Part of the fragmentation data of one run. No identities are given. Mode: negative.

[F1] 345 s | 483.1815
ProductMz|rel. int.
61.9890|999
130.0942|82
142.0583|82
210.9946|82
213.0470|82
243.0139|82
243.1344|165
258.0984|82
317.0778|71
331.1539|71
341.1013|71
341.2388|71
345.0473|71
346.1132|71
348.0191|71
350.0407|71
352.2052|71
353.0312|71
353.2081|71
356.0981|82
356.2466|82
362.1166|71
368.9841|71
374.1064|71
387.6958|71
389.1222|71
401.0266|71
401.6995|71
402.6605|71
418.1844|71
420.9939|71
421.2852|71
422.1654|82
436.1975|82
465.2499|82
466.1992|165

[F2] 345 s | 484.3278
ProductMz|rel. int.
61.9912|999
81.0394|500
130.0846|500
154.0336|500
161.0480|500
201.0451|500
204.0129|428
243.1081|500
244.1237|500
282.1335|428
309.1233|428
310.1718|500
311.9960|428
315.1664|428
328.1278|428
329.0678|428
338.2549|428
341.1506|428
349.1526|428
352.1551|428
353.2108|999
356.2519|500
357.9808|428
359.1729|428
362.1620|428
367.2100|428
367.9617|428
386.2334|428
396.1169|428
396.2735|428
399.2781|428
402.0319|428
422.1452|500
440.2425|500
466.2993|999
482.7931|500

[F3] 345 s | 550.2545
ProductMz|rel. int.
61.9901|666
122.9797|285
124.0183|333
124.9842|285
126.0043|333
131.0465|285
141.0100|333
171.0814|666
198.0772|333
200.0500|333
228.1034|333
281.1241|333
285.1226|333
338.1773|333
382.1705|999
384.4706|285
393.0685|285
405.0780|285
406.0402|285
408.0760|285
410.1936|285
410.8713|285
421.1525|285
429.9654|285
430.1898|285
432.2121|285
433.7707|285
435.2441|285
440.3133|285
442.8411|285
449.2310|285
452.1039|285
452.2503|285
466.3084|333
484.3011|999
506.2198|666

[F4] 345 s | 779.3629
ProductMz|rel. int.
100.0426|45
115.0049|45
124.0402|45
183.0798|67
215.0887|67
287.0670|89
305.1016|45
533.1957|111
550.1965|67
551.2090|999
776.8878|67

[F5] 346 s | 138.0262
ProductMz|rel. int.
40.0219|102
41.0040|29
45.9997|29
66.0351|360
68.0150|29
76.9727|34
77.9721|68
79.9589|29
94.0299|999
94.9328|29
138.0273|29

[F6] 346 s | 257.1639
ProductMz|rel. int.
40.0246|37
41.9989|149
44.0153|32
53.0403|32
59.0150|75
60.9929|32
61.9890|351
62.9911|37
65.8913|32
68.0139|32
71.0463|32
81.0382|112
82.0687|75
83.0519|779
86.0262|37
96.9562|37
100.0722|149
108.0484|37
112.0820|75
113.0601|75
125.0754|37
126.0564|75
127.0366|112
128.1143|37
130.0895|999
142.1270|37
143.0853|37
151.1192|37
154.1261|37
166.0640|37
177.0252|37
178.9845|75
195.1511|149
196.1221|37
239.1584|75
240.1243|75

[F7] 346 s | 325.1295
ProductMz|rel. int.
59.0150|999
61.9890|666
71.0167|666
73.0310|333
81.0369|666
83.0506|999
86.0210|333
87.0078|666
89.0263|666
96.9645|333
99.0388|333
100.9951|333
103.0404|666
114.0304|333
119.0134|333
124.0042|333
125.0251|333
126.0564|333
130.0911|666
131.0320|333
142.1237|285
143.0365|999
152.9837|666
160.0599|333
161.0428|333
182.9963|666
195.1158|333
198.1445|333
204.0291|285
204.9696|333
210.0812|285
219.0828|285
221.0424|285
243.0206|999
245.0490|333
257.1579|333

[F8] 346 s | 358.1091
ProductMz|rel. int.
59.0128|43
60.9775|14
61.9890|29
62.9933|29
69.0364|14
74.0252|14
78.9580|517
79.9589|29
83.0506|14
89.0210|72
96.9687|94
100.0441|29
112.0374|14
113.0198|14
116.9284|14
118.0525|57
126.0328|14
128.0316|14
149.0567|14
152.9994|232
164.0384|100
171.0080|999
200.0461|14
207.1583|12
211.0906|12
212.1373|14
226.1339|14
227.0308|43
243.1761|14
244.1831|29
266.0471|14
296.1548|14
298.2019|14
314.1968|14
322.1731|29
340.2014|93

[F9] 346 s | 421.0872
ProductMz|rel. int.
96.9576|443
113.0257|79
119.0333|79
138.9733|83
241.0006|999
301.0187|247
331.0313|79
361.0398|834

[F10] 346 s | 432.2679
ProductMz|rel. int.
61.9890|999
96.9618|20
138.0405|20
241.0006|77
361.0558|20
370.2487|20
421.0662|399

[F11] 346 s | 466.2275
ProductMz|rel. int.
41.9989|85
61.9868|254
74.0215|169
86.0197|85
104.0385|254
116.0381|85
122.9720|85
124.0074|169
127.0397|85
139.0528|169
144.0518|85
145.0571|85
153.0637|85
157.1028|85
170.0958|85
178.0907|85
182.0906|338
183.0856|85
184.0433|169
196.0650|85
197.0501|254
200.1077|254
213.1250|85
214.0821|338
226.1148|254
240.1113|169
244.0930|169
258.1053|999
268.1302|85
270.0966|85
288.1181|737
335.1143|85
356.1142|85
379.1765|85
422.1742|169
436.1918|658

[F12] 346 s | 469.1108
ProductMz|rel. int.
41.9989|15
111.0208|999
211.0008|610
305.0183|40

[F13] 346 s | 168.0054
ProductMz|rel. int.
45.9930|250
58.0324|214
61.9901|214
64.9693|250
70.0407|214
71.0143|749
79.9614|214
80.9660|999
82.0304|214
88.0385|749
95.0108|214
95.9707|500
168.0018|250

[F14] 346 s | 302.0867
ProductMz|rel. int.
41.9989|11
59.0171|11
61.9879|999
70.0313|11
74.0251|13
79.9576|26
80.9660|13
88.0359|11
89.0249|26
101.0741|11
106.9817|13
113.0227|13
124.0073|247
125.0156|11
128.0331|13
128.8326|11
136.0088|11
138.0866|11
138.9765|11
143.9691|11
152.0049|26
153.0619|11
157.0868|13
158.0977|11
161.0659|11
165.0008|11
166.0440|11
169.1257|11
171.0796|11
179.1123|11
182.0146|105
183.9956|11
185.9355|11
186.1732|11
224.0128|13
258.1029|13

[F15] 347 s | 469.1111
ProductMz|rel. int.
41.9989|11
111.0207|999
211.0007|692
305.0181|28

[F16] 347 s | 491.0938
ProductMz|rel. int.
78.9630|16
111.0207|999
171.9814|16
192.9916|16
211.0007|720
211.9755|16
225.0151|16
253.9834|16
262.0075|16
283.9918|16
305.0206|81
314.0372|33
357.0374|16
358.0286|304
400.0338|58
426.0724|131
448.0671|33
469.0800|180

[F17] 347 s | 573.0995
ProductMz|rel. int.
61.9957|31
78.9580|63
111.0222|125
143.0314|31
183.9365|63
211.0027|200
272.0029|63
283.9966|63
286.7504|31
288.9797|31
305.0157|94
314.0447|63
314.9543|31
326.9934|125
339.9913|31
344.0065|31
344.9950|63
348.9713|31
358.0286|502
362.6676|31
365.9884|31
366.9891|662
380.0060|31
400.0506|94
408.9962|464
418.0579|63
421.0083|63
423.0031|63
426.0811|94
448.0611|266
491.0664|337
513.0565|999
527.1738|63
538.2666|63
555.0527|63
555.2746|63

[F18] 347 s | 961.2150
ProductMz|rel. int.
111.0192|57
112.0224|24
165.0423|24
179.0521|24
210.9987|85
305.0255|57
358.0179|57
361.9828|28
366.9784|28
400.0422|28
409.0047|57
448.0403|28
469.0831|999
470.1093|28
491.0602|57
513.0437|57
573.0886|57
573.2972|57
633.0460|28
653.5616|24
654.9634|24
659.2214|24
661.0629|24
669.0975|24
673.2881|24
676.9614|24
699.0551|24
708.3000|24
715.1158|24
717.1578|24
718.0613|24
796.8181|28
797.0878|252
797.2188|28
815.0659|28
958.1220|85

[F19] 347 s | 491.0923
ProductMz|rel. int.
78.9605|28
96.9673|41
146.0454|41
148.9725|14
171.9888|14
185.9910|14
203.0686|14
211.9755|41
225.0235|14
229.9813|14
243.9941|14
246.9908|14
253.9856|41
262.0098|14
273.0933|14
283.9894|28
295.9878|14
306.0302|14
312.9996|14
314.0422|55
326.9909|14
344.0117|14
345.0159|14
356.9127|14
358.0339|999
361.9721|12
375.1290|14
390.0569|14
400.0394|108
404.0801|14
408.0560|14
418.0723|14
426.0840|311
430.0440|14
448.0552|98
473.2407|14

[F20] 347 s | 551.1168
ProductMz|rel. int.
111.0207|182
210.9966|226
211.9735|16
225.0172|16
253.9789|31
283.9966|31
305.0206|79
314.0397|31
323.0942|24
326.9909|16
344.0221|24
344.9950|56
356.9339|16
357.0720|16
358.0312|971
400.0366|212
418.0464|31
426.0811|315
448.0611|756
469.0831|643
491.0664|999
551.1198|112

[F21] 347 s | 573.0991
ProductMz|rel. int.
111.0177|210
129.0592|52
143.9438|52
183.9479|52
189.0817|52
211.0048|433
252.9497|105
253.9811|52
270.9702|105
305.0157|263
314.0472|105
314.9743|52
316.0152|52
323.0184|52
327.0061|105
343.9987|52
344.9950|52
348.9740|52
357.0587|52
358.0286|839
366.9865|628
382.9868|105
400.0422|210
408.0106|105
408.9933|490
420.9967|105
423.0204|105
426.0840|210
448.0522|761
461.0430|105
469.0983|371
491.0664|850
513.0532|999
538.2535|105
555.0527|105
555.2679|105

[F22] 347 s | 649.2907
ProductMz|rel. int.
87.0117|250
100.0356|250
131.0384|250
144.0703|250
157.0199|250
175.0190|749
183.0779|999
195.0450|250
201.0769|250
211.0068|250
217.0345|250
227.1090|500
259.1447|250
261.0984|250
289.0609|500
305.0083|250
307.0734|500
358.0233|749
403.1287|749
407.1708|250
408.9763|250
421.1409|500
424.9563|250
426.0869|500
442.9711|500
448.0700|250
469.0831|500
471.0635|250
484.9754|250
491.0789|500
507.0200|500
513.0628|500
555.2845|250
567.1461|250
573.0012|250
589.0469|999

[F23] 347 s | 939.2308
ProductMz|rel. int.
211.0048|14
469.0831|999
649.2504|13
793.1173|35

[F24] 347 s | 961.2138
ProductMz|rel. int.
111.0237|23
211.0048|34
305.0132|11
468.9157|11
469.0831|999
469.5702|11
470.0941|11
633.0106|11
717.0977|11
793.1292|45
797.0878|176
815.1300|11
841.0470|11
917.4138|11
939.1943|45

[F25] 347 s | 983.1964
ProductMz|rel. int.
78.9642|52
176.0243|52
211.0068|52
257.1645|52
293.0118|52
336.7497|52
341.1012|52
366.9811|52
409.9858|52
466.4874|52
469.0770|372
470.0576|60
491.0726|60
654.9922|60
758.9935|60
797.0958|120
819.0748|346
835.2089|52
837.0822|60
838.9006|52
841.0511|52
841.5728|52
863.0211|60
870.0494|52
876.4156|52
877.1854|52
923.0538|120
931.8228|52
940.1248|52
951.4695|52
957.0349|52
958.2047|52
958.5788|52
961.1650|999
961.4090|52
980.0477|60

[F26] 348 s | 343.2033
ProductMz|rel. int.
41.9962|67
59.0150|156
71.0120|78
81.0357|78
83.0506|234
98.0219|234
100.0779|78
112.0151|78
115.0306|67
116.9330|67
118.0328|67
119.0334|67
123.0453|67
127.0541|67
130.0847|67
196.1183|78
197.1292|67
198.1605|67
199.1845|78
212.1395|67
213.0123|67
213.1600|67
215.1343|78
217.0389|78
223.1033|156
225.1018|67
226.1467|67
228.0357|67
228.9576|67
229.1512|78
238.0906|67
243.1719|156
281.2258|78
283.2609|999
307.1526|78
325.1693|612

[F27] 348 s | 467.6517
ProductMz|rel. int.
89.0210|214
98.0275|250
111.0194|749
112.0255|250
114.0560|214
120.0090|214
124.0121|250
130.0783|214
139.9924|214
142.0500|214
158.0413|250
160.0653|214
180.0390|214
183.0934|250
183.9863|214
211.0030|999
211.9962|214
218.0712|214
222.9920|214
224.0089|214
241.0531|214
243.1566|214
255.1159|214
256.0910|214
281.1126|214
283.2727|250
289.1138|214
297.0166|214
303.1120|214
321.1097|214
325.0426|214
325.1667|500
325.9857|214
338.0924|214
339.2769|214
343.1759|250

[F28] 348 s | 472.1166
ProductMz|rel. int.
41.9981|86
43.0021|86
61.9902|86
67.0324|86
72.9914|86
78.9581|100
96.9674|100
111.0223|732
112.0255|999
113.0258|300
114.0260|100
211.0009|300
212.0024|500
213.0062|961
214.0165|200
226.0157|100
258.0490|86
263.0143|86
264.1436|86
268.1303|86
284.0324|86
298.2361|86
302.1024|86
305.0161|86
306.0231|100
308.0226|100
312.0013|86
313.1890|86
314.2269|86
326.1228|86
340.1887|200
343.1317|86
360.0608|100
370.2408|86
429.0834|200
454.2224|100

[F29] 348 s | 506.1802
ProductMz|rel. int.
61.9924|44
62.9933|44
64.9717|38
72.9963|38
76.9666|44
119.0318|38
122.9752|38
124.0012|38
127.0097|38
132.0136|38
151.0416|38
154.0529|44
164.0385|999
179.0523|44
184.1064|88
214.0083|44
299.1176|44
315.9656|38
318.2102|38
323.1047|38
340.0591|38
341.0938|88
350.1147|38
352.1054|38
359.0908|38
370.2381|38
372.2336|38
391.1628|38
398.1196|38
399.0904|38
404.1315|38
405.1491|38
421.0665|38
472.1048|44
479.1353|44
488.1472|44

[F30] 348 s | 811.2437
ProductMz|rel. int.
61.9902|11
111.0208|23
210.9948|23
305.0308|11
469.0806|999
748.3773|11

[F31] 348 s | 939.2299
ProductMz|rel. int.
211.0050|12
469.0867|999
793.1143|65

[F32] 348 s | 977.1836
ProductMz|rel. int.
111.0164|33
194.0240|33
195.0550|39
210.9969|39
225.0006|33
323.0315|33
339.0724|33
341.1068|33
365.1478|33
379.0892|33
431.8299|33
440.9332|33
446.0857|33
446.4627|33
454.9685|33
467.8670|33
469.0836|999
469.2358|33
470.0825|33
470.7500|33
491.0421|39
512.1980|33
594.1747|33
681.2873|33
731.2040|33
790.6822|33
793.1024|39
794.9081|33
812.0926|33
813.0621|116
831.0603|39
835.0921|33
856.1703|33
857.0464|39
858.2234|33
939.1998|116

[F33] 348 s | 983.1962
ProductMz|rel. int.
119.9766|143
200.0383|143
276.0160|143
409.5027|143
469.0836|333
470.0947|167
471.0732|143
531.4422|143
566.6550|143
647.0759|143
655.0002|167
672.0242|143
676.6697|143
681.0342|143
718.9965|143
736.9763|143
737.1097|143
739.4084|143
746.0609|143
758.9635|143
775.0958|143
797.2832|143
802.1435|143
818.1309|143
819.0758|999
832.0086|143
834.5602|143
837.0914|167
840.5468|143
856.0264|143
856.2690|143
894.9605|143
923.0250|167
977.1387|167
977.3584|167
980.0930|167

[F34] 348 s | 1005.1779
ProductMz|rel. int.
289.1138|86
306.0822|86
323.0290|86
357.1786|86
469.0745|101
650.1395|86
663.2478|86
676.9915|202
696.1794|86
698.4059|86
701.2126|86
722.2030|86
758.5377|86
758.9984|101
759.5250|101
767.0065|86
771.0048|86
780.9873|101
781.4704|86
794.1357|86
816.9656|86
818.9471|86
819.0838|101
822.0345|86
823.0139|86
825.0309|86
841.0480|999
853.0316|86
854.4606|86
859.0511|101
871.3609|86
881.0282|86
884.9953|86
923.0079|202
944.9624|101
983.1530|504

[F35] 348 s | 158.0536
ProductMz|rel. int.
45.9969|66
59.0172|66
60.0179|66
61.9902|77
68.0186|66
71.0132|999
72.8918|66
74.0276|77
78.9631|155
86.0288|77
97.0338|66
112.0434|77
114.0590|309
158.0572|155

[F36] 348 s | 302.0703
ProductMz|rel. int.
59.0150|14
61.9880|614
64.0000|14
66.0385|14
72.0079|14
79.9577|65
80.9623|33
83.0263|14
84.0088|14
87.0092|14
91.0090|14
95.0424|14
96.9646|14
98.0094|14
106.9833|16
124.0090|999
127.0350|16
128.1160|14
129.0897|14
130.0863|33
134.0413|14
136.0057|16
138.0191|14
143.0854|14
152.0034|49
157.0042|14
174.1316|14
180.0013|16
182.0111|487
183.0781|14
183.2227|14
186.1216|16
187.0988|16
194.0925|14
267.1027|33
284.0419|33

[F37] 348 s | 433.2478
ProductMz|rel. int.
41.9999|50
61.9880|999
71.0191|50
79.9514|58
91.0023|50
95.0164|50
100.0821|50
101.0220|50
118.0511|58
124.0090|231
127.0446|58
131.0386|50
136.0565|50
136.9431|50
144.0670|50
149.0379|50
182.0111|116
193.0348|58
243.1610|58
269.0700|50
274.2491|50
288.0801|50
292.0340|50
295.0580|50
300.9994|50
302.0633|116
305.0161|50
313.0795|50
327.1997|50
329.2365|50
333.2289|50
345.7816|50
353.2085|58
355.1577|58
358.9816|50
370.2300|369

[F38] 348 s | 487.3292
ProductMz|rel. int.
61.9913|333
116.9239|666
124.0059|333
125.0377|285
126.0123|285
131.0466|285
133.0523|285
139.1092|285
144.8440|285
145.0149|333
157.0113|285
158.0449|285
161.0464|666
236.1084|333
263.0029|285
300.0736|285
305.0799|285
309.1458|285
319.1133|285
337.0905|285
342.2056|285
355.1074|285
356.2099|285
357.1441|285
359.2426|285
366.1125|285
367.1000|333
370.2354|333
371.2474|285
374.0932|999
384.1129|285
385.1244|285
386.2090|285
388.9313|285
389.2113|333
443.1551|333

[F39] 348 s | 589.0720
ProductMz|rel. int.
161.0429|333
164.0421|285
165.0389|285
170.0520|285
184.0568|285
205.0341|285
207.0290|285
245.0822|333
344.9902|333
358.0237|666
373.9872|333
382.9598|999
384.1350|285
399.9696|333
409.1104|333
414.1970|285
424.9887|333
425.1567|333
426.0787|666
433.2094|285
448.0498|999
448.9992|285
469.0897|333
470.2196|285
470.3568|285
473.2077|333
474.2140|285
482.2163|285
484.9884|285
491.0732|999
499.1250|333
507.0301|333
529.0056|333
545.2375|333
553.2538|333
571.2203|666

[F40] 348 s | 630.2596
ProductMz|rel. int.
87.0105|666
100.0371|285
112.0761|285
113.0273|285
142.0517|333
153.0690|285
155.0435|285
157.0324|285
158.0661|285
163.0662|285
172.0756|285
173.0078|333
176.8459|285
221.0676|333
286.0658|333
288.0730|333
435.1479|285
441.3080|285
452.1791|999
464.1114|285
465.1928|285
468.1345|285
469.0593|333
472.0895|285
474.2660|285
482.0281|285
488.0975|285
488.4732|285
507.2232|285
510.0185|285
510.1264|285
522.1369|333
567.3711|666
604.2608|666
612.1974|333
613.2062|333

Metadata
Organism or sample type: Haliotis discus hannai
MS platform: ABI Sciex 5600 TripleTOF
Acclimation: 30 °C for 62 days
Material: hepatopancreas
Treatment: 31 °C acute heat for 3 hours
Method: negative ion mode, HILIC
Sample: heat exposure: group H exposure to 31°C for 3hours; chromatography: HILIC; Acquity UPLC BEH Amide (100 x 2.1mm, 1.7µm)
Study: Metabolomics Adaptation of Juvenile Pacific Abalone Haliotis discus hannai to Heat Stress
